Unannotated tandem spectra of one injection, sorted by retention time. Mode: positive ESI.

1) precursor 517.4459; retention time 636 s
356.2849[100]|171.0135[93]|305.2565[87]|503.4797[81]|187.9036[78]|245.2414[76]|156.1103[76]|272.3029[72]|
99.0965[62]

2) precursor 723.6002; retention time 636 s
723.5999[100]|184.0737[17]|695.6694[6]|67.0543[4]

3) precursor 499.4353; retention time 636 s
171.0137[100]|155.0187[22]|153.0030[20]|239.1123[18]|391.3056[13]|475.3988[12]|223.1179[7]|221.1022[4]|
137.0083[3]

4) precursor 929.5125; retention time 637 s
286.9897[100]|929.5068[9]|305.0005[4]|463.2189[3]|485.2019[3]

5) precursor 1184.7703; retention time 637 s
264.2676[100]|252.2671[22]|551.5565[20]|1089.3984[16]|634.8629[12]|1039.1024[11]|741.5354[11]|89.0218[10]|
544.7125[9]|247.8998[9]|86.9559[8]|92.9582[8]

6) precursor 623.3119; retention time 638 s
57.0699[100]|71.0854[58]|619.3044[41]|198.2343[39]|81.0693[39]|469.0648[38]|67.0542[36]|83.0852[35]

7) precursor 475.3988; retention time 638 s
171.0137[100]|307.1094[25]|251.0468[22]|363.1725[19]|153.0029[18]|155.0195[18]|391.3083[11]|215.1854[10]|
261.2201[10]|320.3713[9]|251.1249[9]|129.9765[8]

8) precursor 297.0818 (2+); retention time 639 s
299.0611[100]|283.0300[18]|281.0503[11]|266.9981[4]|91.0572[3]

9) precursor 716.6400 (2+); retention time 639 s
60.0557[100]|536.5025[52]|292.3002[20]|310.3102[16]|244.2268[11]|518.4919[7]|59.0604[7]|537.5063[4]|
81.0698[4]|95.0851[3]

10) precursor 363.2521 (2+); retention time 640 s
149.0230[100]|57.0700[95]|99.1169[4]

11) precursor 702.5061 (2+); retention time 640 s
184.0731[100]|385.3282[33]|384.3251[20]|105.0698[14]|402.3563[13]|401.3525[10]|131.0857[9]|86.0964[8]|
117.0697[8]|666.5983[5]|106.0732[4]|356.2997[4]|145.1010[3]|91.9917[3]|122.0963[3]|387.3446[3]|
125.0000[3]

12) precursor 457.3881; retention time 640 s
171.0136[100]|155.0187[25]|153.0031[19]|239.1126[8]|391.3044[5]|223.1173[4]|137.0085[4]

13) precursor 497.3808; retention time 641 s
497.3784[100]|299.9872[16]|235.9809[15]|303.2884[14]|135.0191[13]|80.8719[12]

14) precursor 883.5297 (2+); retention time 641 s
283.0183[100]|601.5178[9]|184.0723[7]|265.0074[6]|67.0541[6]|854.8696[6]|237.1148[6]|341.5346[5]|
95.0857[5]|150.8800[5]|236.1229[5]|77.2049[5]|93.2990[4]

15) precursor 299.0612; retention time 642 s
285.0271[100]|283.0484[48]|299.0620[27]|268.9969[18]|91.0570[14]|73.0466[10]|267.0154[10]|91.9970[6]

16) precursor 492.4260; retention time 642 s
171.0137[100]|475.3999[41]|239.1127[29]|153.0028[21]|391.3038[20]|155.0189[19]|223.1182[12]|221.1021[6]|
457.3857[4]|137.0084[3]

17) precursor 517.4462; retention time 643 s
143.8167[100]|475.4006[94]|226.1822[93]|59.9261[72]

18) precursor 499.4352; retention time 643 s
171.0136[100]|153.0029[20]|155.0188[19]|239.1126[16]|475.3995[10]|391.3045[9]|223.1176[6]|221.1016[3]|
137.0081[3]

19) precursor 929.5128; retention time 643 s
286.9897[100]|929.5006[11]|305.0016[6]|485.2056[6]|268.9786[5]|91.9917[4]

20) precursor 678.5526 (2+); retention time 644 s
184.0731[100]|185.0769[16]|86.0963[8]|186.0777[5]|124.9995[3]

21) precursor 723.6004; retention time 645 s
723.5979[100]|184.0729[20]|582.4706[12]|271.9158[8]|101.9544[6]

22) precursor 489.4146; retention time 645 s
328.2569[100]|57.0700[99]|185.0296[81]|327.2516[74]|483.5042[71]|128.1150[68]|109.1003[65]|205.1553[64]|
99.0837[57]|121.1264[49]|101.0772[43]

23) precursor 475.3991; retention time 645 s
171.0134[100]|153.0033[23]|155.0191[21]|239.1125[12]|123.0418[9]|374.9325[8]|323.6758[8]|275.1580[8]|
238.7892[7]|63.0065[6]

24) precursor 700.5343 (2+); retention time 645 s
184.0731[100]|517.4683[81]|146.9816[36]|641.4617[32]|86.0962[27]|516.4614[17]|91.9978[10]|400.3198[10]|
95.0855[8]|171.0130[8]|287.1242[7]|95.6445[7]|476.7701[7]|117.5134[7]|339.4782[7]|438.0165[7]|
112.1076[7]|60.0323[6]|85.7266[6]|76.3117[6]|58.2441[6]

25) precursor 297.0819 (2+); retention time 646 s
299.0609[100]|283.0298[21]|281.0502[11]|266.9988[4]|91.0572[3]

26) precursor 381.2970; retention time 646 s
364.3077[100]|97.1008[100]|335.8953[91]|258.9732[87]|95.0856[72]|83.0852[72]

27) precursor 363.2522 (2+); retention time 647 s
149.0231[100]|57.0700[85]|99.1166[3]

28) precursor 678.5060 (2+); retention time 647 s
184.0731[100]|86.0962[8]|185.0766[6]|124.9996[3]

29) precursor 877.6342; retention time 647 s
877.6328[100]|715.5817[12]|347.0952[4]|711.8491[4]|428.2129[3]|290.9315[3]|149.1187[3]|303.9340[3]

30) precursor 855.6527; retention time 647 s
271.3118[100]|289.3221[12]|259.3116[10]|513.5346[10]|495.5258[4]

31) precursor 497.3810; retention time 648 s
497.3815[100]|280.7070[12]|55.0700[11]|239.7263[11]|127.0725[10]

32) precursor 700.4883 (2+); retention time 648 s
146.9815[100]|86.0963[30]|495.4394[25]|517.4147[25]|641.4071[10]|184.0735[9]|57.0701[8]|71.0855[7]|
211.2052[7]|95.0852[6]|85.1010[6]|700.4869[5]|81.0698[4]|413.2039[4]|109.1011[4]|91.9981[3]

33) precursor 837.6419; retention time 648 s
271.3119[100]|259.3121[12]|289.3224[10]|513.5369[8]|497.5417[4]|95.0856[3]

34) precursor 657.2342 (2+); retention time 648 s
358.3092[100]|274.0914[60]|105.0697[57]|384.3264[49]|186.0760[35]|167.0337[29]|144.0654[28]|204.0865[27]|
138.0546[22]|121.0285[21]|375.3363[18]|197.0443[16]|401.3527[14]|126.0548[14]|131.0858[11]|179.0338[10]|
168.0651[10]|60.0444[9]|214.0703[8]|292.1006[7]|355.2976[7]|122.0962[7]

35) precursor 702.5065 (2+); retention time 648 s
184.0731[100]|385.3282[18]|384.3240[14]|146.9817[10]|86.0962[9]|402.3568[8]|105.0698[7]|401.3487[6]|
131.0853[5]|519.4254[4]|124.9994[3]

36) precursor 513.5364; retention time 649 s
271.3118[100]|289.3225[12]|259.3120[11]

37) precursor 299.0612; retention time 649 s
285.0278[100]|283.0472[48]|299.0616[30]|268.9972[16]|73.0467[11]|91.0571[10]|227.0402[9]|135.0018[5]|
75.0435[5]|93.0541[4]|215.2675[4]|89.0803[4]|267.0134[4]

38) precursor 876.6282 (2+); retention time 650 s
876.6279[100]|714.5771[10]|365.1031[8]|477.0594[7]|485.0027[7]|216.0469[6]|184.0730[6]|124.5847[6]|
231.7809[5]|164.7515[5]|129.0819[5]|76.1659[5]|81.7198[5]

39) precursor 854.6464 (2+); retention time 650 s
270.3056[100]|512.5298[14]|288.3160[14]|258.3061[10]|494.5163[4]|577.5196[3]

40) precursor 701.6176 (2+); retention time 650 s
146.9815[100]|384.3250[65]|518.4250[28]|401.3516[28]|496.4437[23]|86.0962[22]|105.0697[15]|131.0853[12]|
642.4169[11]|95.0854[9]|355.2995[9]|184.0728[8]|71.0854[8]|117.0698[8]|57.0700[7]|109.1012[6]|
665.5955[5]|87.0996[5]|147.9849[5]|85.1010[5]|495.4388[5]|517.4216[4]

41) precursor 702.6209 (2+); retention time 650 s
184.0731[100]|146.9814[14]|86.0963[12]|385.3289[12]|384.3257[9]|497.4446[5]|519.4271[5]|402.3560[5]|
105.0696[5]|124.9998[4]

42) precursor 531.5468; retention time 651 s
271.3119[100]|259.3119[12]|289.3226[12]|171.0140[5]

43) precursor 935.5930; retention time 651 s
877.6315[100]|91.9920[7]|283.0184[6]|917.0826[5]|110.1282[4]|159.9397[4]|726.8558[4]|212.0138[4]|
100.8741[4]|785.8423[4]|608.4983[4]|160.8714[4]|231.8920[4]|79.0841[3]

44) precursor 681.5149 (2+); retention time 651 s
184.0731[100]|381.3828[37]|185.0766[26]|186.0776[23]|645.6276[19]|100.1118[17]|364.3557[11]|86.0963[10]|
124.9997[3]

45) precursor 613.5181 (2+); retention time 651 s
95.0854[100]|57.0701[97]|71.0855[84]|81.0699[83]|327.2892[78]|109.1011[68]|85.1011[68]|83.0854[52]|
67.0543[49]|119.0853[39]|91.0543[37]|93.0698[34]|105.0698[33]|69.0698[31]|133.1011[29]|97.1008[26]|
613.5142[24]|121.1007[21]|340.0041[21]|79.0541[20]|203.1796[19]|55.0545[17]

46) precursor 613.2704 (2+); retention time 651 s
57.0701[100]|71.0854[99]|95.0854[78]|85.1009[63]|81.0697[53]|327.2890[51]|109.1013[46]|67.0542[39]|
83.0854[31]|91.0541[30]|340.0048[28]|239.2363[27]|123.1167[22]|133.1009[20]|119.0851[20]|93.0697[19]|
69.0698[19]|97.1010[18]|105.0697[16]|79.0543[16]|55.0543[15]|117.0698[14]

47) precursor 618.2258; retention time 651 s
618.2226[100]|447.3046[49]|91.9982[46]|215.8421[46]|143.8794[44]|120.0566[34]

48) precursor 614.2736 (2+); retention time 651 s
57.0701[100]|95.0855[84]|71.0855[69]|81.0698[63]|109.1011[39]|91.0540[38]|85.1011[36]|83.0854[35]|
67.0542[34]|69.0698[26]|97.1014[25]|119.0857[23]|327.2856[21]|105.0698[20]|328.2906[19]|358.9853[16]|
304.9359[16]|87.1895[16]|284.0550[16]|339.0535[15]|51.8350[15]|103.2240[15]

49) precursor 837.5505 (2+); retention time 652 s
271.3117[100]|259.3120[13]|289.3221[10]|577.5187[9]|513.5356[7]|495.5262[5]|81.0697[4]|497.5398[4]|
270.3045[4]|85.0280[3]

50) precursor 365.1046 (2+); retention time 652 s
365.1044[100]|203.0523[98]|185.0418[44]

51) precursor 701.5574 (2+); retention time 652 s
184.0732[100]|146.9815[29]|384.3251[25]|86.0963[14]|401.3521[12]|518.4247[9]|496.4430[7]|105.0698[7]|
131.0853[4]|117.0698[4]|124.9994[3]|642.4193[3]

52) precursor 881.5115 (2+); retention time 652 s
286.9898[100]|881.5026[12]|305.0004[6]|268.9782[5]|265.0089[4]|411.4232[3]|345.8607[3]|93.3498[3]|
412.5781[3]|141.8402[3]|224.1768[3]

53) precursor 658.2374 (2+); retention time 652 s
358.3098[100]|105.0696[75]|274.0919[54]|384.3241[51]|167.0338[46]|275.0953[45]|359.3126[41]|204.0861[28]|
197.0444[28]|138.0546[27]|186.0762[26]|144.0651[25]|126.0547[23]|385.3294[22]|121.0279[19]|60.0445[18]|
117.0691[15]|131.0857[15]|495.4410[14]|375.3366[14]|95.0854[13]|187.0785[12]

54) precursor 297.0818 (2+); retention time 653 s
299.0609[100]|283.0297[20]|281.0503[11]|91.0572[3]

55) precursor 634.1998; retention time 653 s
184.0730[100]|104.1068[63]|383.3443[49]|598.9293[45]|193.1531[44]|226.9979[43]|259.7454[42]|231.9754[41]|
215.7979[41]|237.0522[41]|121.1499[40]|85.9307[39]|69.0471[38]|433.7801[38]|114.8560[36]

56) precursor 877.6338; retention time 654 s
877.6328[100]|715.5872[14]|347.0939[7]|365.1039[4]|870.4891[3]|348.2452[3]|447.9717[3]|643.7653[3]|
355.0365[2]|66.9100[2]

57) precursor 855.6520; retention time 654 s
271.3118[100]|289.3223[13]|513.5364[11]|259.3116[10]|495.5254[4]

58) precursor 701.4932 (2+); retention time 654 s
184.0730[100]|86.0962[8]|124.9996[4]

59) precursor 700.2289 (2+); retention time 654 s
146.9815[100]|104.9921[54]|517.4219[33]|86.0962[30]|495.4398[28]|641.4136[13]|57.0700[11]|95.0854[11]|
71.0854[10]|85.1012[6]|413.2045[6]|211.2056[5]|109.1013[5]|67.0542[4]|123.1166[3]

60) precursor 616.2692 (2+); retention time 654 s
95.0855[100]|57.0700[91]|81.0697[72]|71.0855[68]|85.1011[66]|150.9640[55]|69.0699[48]|253.9934[47]|
595.5135[40]|159.6056[39]|454.7743[36]|104.3890[34]|67.0543[31]|51.5070[28]

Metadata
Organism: Homo sapiens
Acquired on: Thermo Q Exactive Orbitrap
Genotype: wild type
Strain: A549
Treatment: 13C3 serine tracer
Material: lung cancer cells
Method: reversed phase C18, positive mode
Time: 24 hours
Dataset: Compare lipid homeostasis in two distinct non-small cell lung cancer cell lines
